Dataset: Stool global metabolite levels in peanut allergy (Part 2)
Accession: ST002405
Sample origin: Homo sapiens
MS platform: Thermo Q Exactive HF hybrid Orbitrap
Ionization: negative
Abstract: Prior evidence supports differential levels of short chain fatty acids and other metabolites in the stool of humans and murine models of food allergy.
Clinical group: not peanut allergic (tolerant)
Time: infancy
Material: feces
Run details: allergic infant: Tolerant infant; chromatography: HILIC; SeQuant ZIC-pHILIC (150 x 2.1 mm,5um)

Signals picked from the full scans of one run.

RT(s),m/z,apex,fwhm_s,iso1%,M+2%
577,316.0885,6.2e4,19,-,-
577,246.1094,6.2e4,21,-,-
577,286.1772,6.1e4,15,-,-
577,459.1352,5.3e4,13,-,-
577,90.0268,4.5e4,68,-,-
577,223.0720,3.4e4,14,-,-
578,289.1405,1.5e5,15,8,-
578,239.1035,9.4e4,14,-,-
578,242.1144,5.4e4,17,-,-
578,135.0005,4.8e4,13,-,-
578,373.1727,4.3e4,34,-,-
578,144.0294,4.2e4,8,-,-
578,262.0388,3.6e4,15,-,-
580,254.0668,7.0e4,13,-,-
581,332.1461,3.9e4,75,-,-
582,122.0239,1.9e5,15,-,-
582,129.0549,3.6e4,15,-,-
582,147.0292,3.6e4,36,-,-
582,254.0779,3.4e4,13,-,-
584,167.0205,2.3e5,12,-,-
584,245.1140,1.1e5,40,11,23
584,433.1136,9.7e4,17,24,-
584,231.0869,5.9e4,17,-,-
584,144.0659,5.7e4,14,-,-
584,396.1622,4.9e4,17,-,-
584,115.0392,4.7e4,15,-,-
584,386.0938,3.8e4,55,-,-
584,373.2088,3.5e4,22,-,-
585,163.0606,1.8e5,15,-,-
585,132.0659,1.3e5,13,-,-
585,387.2247,5.3e4,22,-,-
585,134.9605,5.3e4,27,-,-
585,293.0877,5.1e4,121,-,-
585,201.0510,3.8e4,14,-,-
587,233.1029,1.2e5,12,10,-
587,344.1937,7.6e4,18,-,-
587,316.1511,6.2e4,32,24,-
587,323.0376,5.9e4,12,-,-
587,91.0382,3.7e4,14,-,-
588,232.0281,1.7e5,13,-,-
